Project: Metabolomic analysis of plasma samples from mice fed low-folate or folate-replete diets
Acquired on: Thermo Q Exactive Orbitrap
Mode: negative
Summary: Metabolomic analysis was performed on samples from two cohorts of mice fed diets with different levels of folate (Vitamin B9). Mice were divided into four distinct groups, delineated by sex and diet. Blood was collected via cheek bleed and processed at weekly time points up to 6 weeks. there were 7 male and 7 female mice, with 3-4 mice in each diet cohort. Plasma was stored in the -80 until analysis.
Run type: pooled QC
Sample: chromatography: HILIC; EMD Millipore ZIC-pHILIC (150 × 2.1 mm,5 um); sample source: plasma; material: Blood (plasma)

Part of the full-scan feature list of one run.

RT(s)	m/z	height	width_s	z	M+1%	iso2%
440	259.083	1.6e4	11	-	-	-
440	188.057	1.6e4	10	-	-	-
442	97.030	1.7e4	7	-	-	-
442	387.999	1.6e4	18	-	-	-
442	168.031	1.5e4	8	-	-	-
443	173.057	1.1e5	14	-	-	-
443	404.940	8.0e4	11	-	-	-
443	326.962	7.8e4	11	-	-	-
443	253.118	3.0e4	13	-	-	-
443	172.951	2.7e4	68	-	-	-
443	298.094	2.3e4	13	-	-	-
443	482.917	2.2e4	6	-	-	-
443	127.015	2.1e4	114	-	-	-
444	216.088	2.1e4	31	-	-	-
444	99.020	2.0e4	82	-	-	-
444	292.768	1.9e4	12	-	-	-
444	164.117	1.9e4	8	-	-	-
444	439.877	1.9e4	36	-	-	-
444	229.109	1.6e4	19	-	-	-
445	185.046	2.9e4	84	-	-	-
445	175.073	2.0e4	12	-	-	-
445	90.028	1.9e4	49	-	-	-
445	195.940	1.8e4	16	-	-	-
446	166.049	2.6e4	8	-	-	-
446	122.976	1.8e4	53	-	-	-
446	199.135	1.7e4	28	-	-	-
446	280.237	1.6e4	12	-	-	-
448	312.973	2.0e4	52	-	-	-
448	331.159	1.9e4	11	-	-	-
448	219.187	1.8e4	36	-	-	-
448	207.140	1.7e4	25	-	-	-
448	412.826	1.7e4	13	-	-	-
448	302.001	1.6e4	10	-	-	-
448	138.056	1.5e4	14	-	-	-
449	325.145	1.0e5	14	-	-	-
449	257.116	5.1e4	10	-	-	-
449	172.993	4.3e4	152	-	-	-
449	154.049	4.0e4	13	-	-	-
449	294.036	2.8e4	8	-	-	-
449	125.097	2.3e4	127	-	-	-
449	132.067	1.9e4	10	-	-	-
450	288.022	1.1e5	12	-	-	-
450	325.986	2.4e4	10	-	-	-
450	260.013	2.1e4	11	-	-	-
450	178.935	1.9e4	24	-	-	-
450	151.077	1.8e4	20	-	-	-
450	188.102	1.6e4	8	-	-	-
451	285.135	1.8e4	12	-	-	-
452	172.952	2.5e4	11	-	-	-
452	144.046	1.9e4	36	-	-	-
452	112.999	1.7e4	39	-	-	-
454	227.093	5.4e4	139	-	-	-
454	164.036	3.2e4	144	-	-	-
454	966.797	2.2e4	11	-	-	-
454	212.093	1.8e4	19	-	-	-
455	187.109	1.0e5	13	-	-	-
455	272.019	4.5e4	145	-	-	-
455	151.062	3.6e4	11	-	-	-
455	371.067	2.9e4	43	-	-	-
455	122.073	1.9e4	16	-	-	-
455	195.940	1.6e4	8	-	-	-
455	238.901	1.6e4	7	-	-	-
456	317.113	2.6e4	8	-	-	-
456	249.008	2.5e4	16	-	-	-
456	191.057	1.8e4	17	-	-	-
457	156.067	5.0e4	81	-	-	-
457	141.003	4.3e4	146	-	-	-
457	376.072	4.3e4	14	-	-	-
457	287.126	3.2e4	12	-	-	-
457	241.072	2.3e4	145	-	-	-
457	436.830	1.7e4	26	-	-	-
457	95.005	1.6e4	42	-	-	-
457	288.058	1.5e4	11	-	-	-
458	203.053	2.7e4	17	-	-	-
458	126.056	2.3e4	187	-	-	-
458	358.004	1.6e4	6	-	-	-
460	179.057	1.2e5	16	-	-	-
460	242.042	1.2e5	16	-	-	-
460	201.077	6.5e4	133	-	-	-
460	369.111	4.6e4	14	-	-	-
460	166.062	3.7e4	109	-	-	-
460	258.016	3.4e4	17	-	-	-
460	119.050	2.4e4	13	-	-	-
460	363.057	2.2e4	13	-	-	-
460	336.022	2.1e4	7	-	-	-
460	234.929	2.1e4	18	-	-	-
460	214.915	2.0e4	12	-	-	-
460	461.978	1.6e4	13	-	-	-
460	225.077	1.6e4	32	-	-	-
460	296.764	1.6e4	13	-	-	-
461	432.011	1.1e5	17	1	24	-
461	308.014	6.7e4	14	-	-	-
461	189.091	4.9e4	14	-	-	-
461	391.093	4.4e4	13	-	-	-
461	163.041	4.3e4	16	-	-	-
461	218.023	4.2e4	14	-	-	-
461	413.137	3.7e4	16	-	-	-
461	869.918	2.4e4	10	-	-	-
461	350.861	1.7e4	7	-	-	-
462	414.000	8.2e4	14	1	22	-
462	401.183	6.4e4	14	-	-	-
462	966.578	5.2e4	13	-	-	-
462	442.037	3.2e4	18	-	-	-
462	405.105	2.7e4	11	-	-	-
462	342.044	1.9e4	13	-	-	-
463	212.076	9.1e4	16	-	-	-
463	208.994	5.4e4	12	-	-	-
463	966.688	5.4e4	12	-	-	-
463	348.006	2.6e4	13	-	-	-
463	278.985	2.4e4	7	-	-	-
463	424.027	2.4e4	13	-	-	-
463	126.905	2.3e4	49	-	-	-
463	323.988	2.1e4	12	-	-	-
464	168.078	6.7e4	14	-	-	-
464	286.971	6.5e4	12	-	-	-
464	155.002	4.0e4	16	-	-	-
464	252.069	3.2e4	14	-	-	-
464	217.109	2.2e4	30	-	-	-
464	364.949	2.2e4	7	-	-	-
464	209.935	2.0e4	22	-	-	-
464	254.016	1.9e4	60	-	-	-
464	522.202	1.9e4	17	-	-	-
464	318.041	1.7e4	10	-	-	-
466	966.466	4.3e4	28	-	-	-
466	304.982	3.2e4	8	-	-	-
466	285.975	1.9e4	7	-	-	-
467	212.024	1.1e5	12	-	-	-
467	356.963	2.5e4	10	-	-	-
467	396.168	2.2e4	67	-	-	-
467	201.114	1.7e4	52	-	-	-
468	206.950	5.4e4	115	-	-	-
468	240.144	1.8e4	22	-	-	-
469	324.073	6.6e4	12	-	-	-
469	156.952	4.0e4	84	-	-	-
469	314.888	2.5e4	113	-	-	-
469	122.073	2.1e4	32	-	-	-
469	97.030	1.7e4	20	-	-	-
470	141.056	2.4e4	89	-	-	-
470	221.119	2.3e4	85	-	-	-
470	245.104	1.8e4	33	-	-	-
472	219.052	4.9e4	14	-	-	-
472	125.025	1.7e4	35	-	-	-
472	271.120	1.6e4	6	-	-	-
473	215.093	7.2e4	117	-	-	-
473	229.072	5.3e4	144	-	-	-
473	966.912	3.5e4	11	-	-	-
473	159.078	2.8e4	13	-	-	-
473	146.046	2.1e4	6	-	-	-
473	206.031	2.1e4	13	-	-	-
473	240.023	2.0e4	11	-	-	-
473	128.072	1.8e4	13	-	-	-
473	151.077	1.7e4	11	-	-	-
473	379.867	1.7e4	13	-	-	-
474	371.869	4.3e4	89	-	-	-
474	352.859	2.7e4	114	-	-	-
474	385.064	2.0e4	17	-	-	-
474	127.015	1.7e4	24	-	-	-
474	381.863	1.6e4	10	-	-	-
475	111.009	4.3e4	59	-	-	-
475	216.088	2.3e4	32	-	-	-
475	198.078	2.0e4	127	-	-	-
475	83.014	1.9e4	16	-	-	-
475	280.237	1.7e4	25	-	-	-
475	342.136	1.7e4	14	-	-	-
475	283.069	1.5e4	10	-	-	-
476	242.104	3.5e4	114	-	-	-
476	205.072	2.1e4	35	-	-	-
478	222.099	3.2e4	13	-	-	-
478	174.078	2.0e4	16	-	-	-
478	246.982	1.8e4	8	-	-	-
479	140.979	5.9e4	157	-	-	-
479	377.984	4.8e4	114	-	-	-
479	167.014	2.7e4	12	-	-	-
479	306.077	2.7e4	55	-	-	-
479	278.929	1.6e4	12	-	-	-
480	277.087	1.3e5	12	-	-	-
480	293.892	1.1e5	89	-	-	-
480	174.963	7.0e4	95	-	-	-
480	242.115	5.1e4	17	-	-	-
480	118.051	4.3e4	111	-	-	-
480	545.119	2.1e4	83	-	-	-
481	313.069	7.4e4	12	-	-	-
481	311.902	7.3e4	89	-	-	-
481	283.030	6.6e4	14	-	-	-
481	300.040	4.0e4	67	-	-	-
481	251.078	2.5e4	11	-	-	-
481	395.870	1.8e4	32	-	-	-
481	148.992	1.8e4	14	-	-	-
481	212.093	1.6e4	8	-	-	-
482	134.865	1.2e5	138	-	-	-
482	132.031	7.4e4	11	-	-	-
482	154.063	2.6e4	108	-	-	-
482	966.798	1.8e4	8	-	-	-
482	296.115	1.7e4	29	-	-	-
484	360.012	4.3e4	16	-	-	-
484	215.033	3.8e4	18	-	-	-
484	244.120	2.8e4	117	-	-	-
484	199.135	1.7e4	20	-	-	-
485	361.008	1.4e5	17	-	-	-
485	420.856	4.4e4	119	-	-	-
485	137.987	3.9e4	33	-	-	-
485	71.014	2.9e4	37	-	-	-
485	211.135	1.9e4	26	-	-	-
485	204.031	1.8e4	13	-	-	-
485	328.156	1.7e4	33	-	-	-
486	438.986	5.3e4	12	-	-	-
486	172.951	3.2e4	58	-	-	-
486	301.105	3.0e4	19	-	-	-
486	203.057	2.1e4	73	-	-	-
486	516.962	2.1e4	8	-	-	-
487	134.974	1.0e5	121	-	-	-
487	294.889	9.1e4	67	-	-	-
487	184.062	5.7e4	127	-	-	-
487	196.904	2.7e4	146	-	-	-
487	181.062	2.4e4	105	-	-	-
487	238.008	2.1e4	10	-	-	-
487	200.952	1.6e4	14	-	-	-
488	358.881	1.2e5	374	-	-	-
488	372.867	2.7e4	83	-	-	-
488	336.871	2.6e4	120	-	-	-
488	414.847	2.2e4	19	-	-	-
488	151.077	2.1e4	10	-	-	-
488	394.959	2.0e4	8	-	-	-
488	464.950	1.7e4	10	-	-	-
488	334.897	1.6e4	11	-	-	-
490	204.914	8.8e4	126	-	-	-
490	313.932	6.2e4	84	-	-	-
490	203.093	3.6e4	17	-	-	-
490	274.881	3.2e4	135	-	-	-
490	246.930	3.1e4	47	-	-	-
490	210.914	2.5e4	113	-	-	-
490	144.031	1.9e4	13	-	-	-
490	201.114	1.5e4	10	-	-	-
491	228.932	1.2e5	116	-	-	-
491	287.053	7.9e4	12	-	-	-
491	111.020	6.0e4	19	-	-	-
491	290.030	5.7e4	207	-	-	-
491	417.977	2.2e4	32	-	-	-
491	153.031	2.0e4	7	-	-	-
492	140.072	1.2e5	120	-	-	-
492	338.005	9.5e4	11	-	-	-
492	175.062	5.1e4	20	-	-	-
492	458.841	4.2e4	43	-	-	-
492	136.937	3.8e4	124	-	-	-
492	222.927	2.1e4	6	-	-	-
492	347.059	1.9e4	13	-	-	-
492	244.083	1.8e4	43	-	-	-
492	302.001	1.6e4	29	-	-	-
492	387.999	1.6e4	24	-	-	-
492	251.166	1.6e4	37	-	-	-
493	122.968	1.0e5	123	-	-	-
493	312.900	5.1e4	72	-	-	-
493	254.907	3.3e4	81	-	-	-
493	172.966	3.1e4	18	-	-	-
493	152.072	2.0e4	17	-	-	-
493	268.902	1.8e4	25	-	-	-
493	172.970	1.7e4	19	-	-	-
493	138.056	1.7e4	5	-	-	-
494	310.879	2.8e4	41	-	-	-
494	281.903	2.4e4	127	-	-	-
494	133.015	2.3e4	20	-	-	-
494	139.026	2.2e4	12	-	-	-
494	152.996	1.8e4	7	-	-	-
494	152.972	1.6e4	13	-	-	-
494	438.867	1.6e4	15	-	-	-
494	82.961	1.6e4	11	-	-	-
495	188.940	1.0e5	131	-	-	-
495	264.920	5.5e4	8	-	-	-
495	398.874	5.1e4	45	-	-	-
495	396.972	4.7e4	8	-	-	-
495	266.918	4.2e4	8	-	-	-
495	340.987	3.6e4	11	-	-	-
495	478.931	3.0e4	8	-	-	-
495	294.904	2.9e4	41	-	-	-
495	166.047	2.6e4	21	-	-	-
497	182.032	1.4e5	11	-	-	-
497	400.954	7.8e4	12	-	-	-
497	244.906	5.7e4	113	-	-	-
497	222.916	5.7e4	45	-	-	-
497	124.015	5.2e4	10	-	-	-
497	183.016	4.4e4	8	-	-	-
497	177.041	3.8e4	14	-	-	-
497	155.083	3.7e4	355	-	-	-
497	268.072	2.8e4	51	-	-	-
497	176.930	2.7e4	57	-	-	-
497	93.019	2.6e4	68	-	-	-
497	360.878	2.5e4	32	-	-	-
497	199.062	2.4e4	160	-	-	-
497	496.825	2.4e4	6	-	-	-
497	398.970	2.3e4	6	-	-	-
497	238.901	2.3e4	25	-	-	-
497	393.958	2.1e4	119	-	-	-
497	321.896	2.1e4	50	-	-	-
497	184.098	1.9e4	7	-	-	-
498	211.002	5.1e4	8	-	-	-
498	195.051	4.6e4	13	-	-	-
498	418.964	3.0e4	8	-	-	-
498	346.163	2.6e4	24	-	-	-
498	262.908	2.4e4	39	-	-	-
498	250.907	1.8e4	13	-	-	-
499	245.115	7.9e4	10	-	-	-
499	173.082	7.2e4	12	-	-	-
499	156.955	7.1e4	98	-	-	-
499	163.025	5.9e4	11	-	-	-
499	180.959	4.7e4	45	-	-	-
499	165.006	4.5e4	13	-	-	-
499	436.859	4.5e4	120	-	-	-
499	103.004	3.0e4	12	-	-	-
499	231.088	2.6e4	117	-	-	-
499	436.829	2.3e4	24	-	-	-
499	150.939	2.3e4	48	-	-	-
499	305.995	2.1e4	53	-	-	-
499	195.940	2.1e4	35	-	-	-
499	307.036	2.1e4	7	-	-	-
499	91.040	1.7e4	24	-	-	-
500	90.972	1.1e5	139	-	-	-
500	249.783	4.2e4	5	-	-	-
500	216.922	2.9e4	23	-	-	-
500	178.935	2.4e4	45	-	-	-
501	167.852	1.4e5	7	-	-	-
501	380.864	6.1e4	125	-	-	-
501	334.993	5.9e4	12	-	-	-
501	191.057	5.6e4	12	-	-	-
501	171.848	4.7e4	8	-	-	-
501	303.059	4.4e4	8	-	-	-
501	134.961	3.3e4	49	-	-	-
501	315.985	3.2e4	7	-	-	-
501	138.942	2.6e4	125	-	-	-
501	154.018	2.4e4	10	-	-	-
501	90.028	1.8e4	13	-	-	-
501	94.956	1.8e4	106	-	-	-
501	207.051	1.8e4	11	-	-	-
501	362.002	1.7e4	7	-	-	-
503	224.763	1.3e5	7	-	-	-
503	316.982	1.1e5	10	-	-	-
503	386.973	1.1e5	10	-	-	-
503	270.946	9.0e4	10	-	-	-
503	272.944	8.7e4	10	-	-	-
503	350.657	7.8e4	7	-	-	-
503	352.656	7.6e4	7	1	29	86
503	220.767	7.4e4	7	-	-	-
503	305.709	5.0e4	10	-	-	-
503	307.708	4.6e4	10	-	-	-
503	308.996	4.4e4	12	-	-	-
503	226.762	3.9e4	6	-	-	-
503	394.959	3.6e4	8	-	-	-
503	351.658	3.5e4	7	-	-	-
503	238.008	3.4e4	11	-	-	-
503	267.748	3.3e4	6	-	-	-
503	149.046	3.3e4	18	-	-	-
503	248.946	3.1e4	8	-	-	-
503	349.659	2.4e4	6	-	-	-
503	383.984	2.2e4	109	-	-	-
503	138.988	2.1e4	38	-	-	-
504	408.840	9.3e4	13	1	27	97
504	221.801	8.2e4	7	-	-	-
504	306.707	8.0e4	11	-	-	-
504	262.729	7.9e4	7	-	-	-
504	181.072	7.8e4	12	-	-	-
504	334.857	5.0e4	12	-	-	-
504	182.811	4.0e4	7	-	-	-
504	140.966	3.6e4	49	-	-	-
504	246.948	2.6e4	8	-	-	-
504	139.040	1.6e4	12	-	-	-
504	196.937	1.6e4	12	-	-	-
505	308.707	9.8e4	10	-	-	-
505	223.799	9.5e4	6	-	-	-
505	97.004	8.4e4	10	-	-	-
505	259.732	7.3e4	6	-	-	-
505	114.031	5.9e4	14	-	-	-
505	304.709	5.7e4	11	-	-	-
505	257.734	5.6e4	5	-	-	-
505	256.736	5.4e4	5	-	-	-
505	314.850	4.7e4	12	-	-	-
505	264.727	4.5e4	5	-	-	-
505	140.920	4.4e4	11	-	-	-
505	302.710	2.7e4	6	-	-	-
505	112.999	2.0e4	13	-	-	-
505	280.237	1.8e4	10	-	-	-
506	211.787	1.0e5	7	-	-	-
506	220.777	6.9e4	6	-	-	-
506	142.918	5.2e4	10	-	-	-
506	368.126	4.8e4	8	-	-	-
506	310.706	4.7e4	12	-	-	-
506	179.019	4.1e4	10	-	-	-
506	346.081	3.8e4	12	-	-	-
506	261.730	2.9e4	5	-	-	-
506	259.761	2.6e4	11	-	-	-
506	516.925	2.1e4	5	-	-	-
506	390.829	1.9e4	7	-	-	-
507	217.780	5.3e4	6	-	-	-
507	312.852	4.0e4	13	-	-	-
507	284.984	3.5e4	7	-	-	-
509	255.823	8.1e4	6	-	-	-
509	214.996	7.9e4	8	-	-	-
509	257.820	7.6e4	7	-	-	-
509	262.757	6.8e4	11	-	-	-
509	253.884	6.8e4	13	-	-	-
509	256.880	3.8e4	15	-	-	-
509	297.824	3.7e4	5	-	-	-
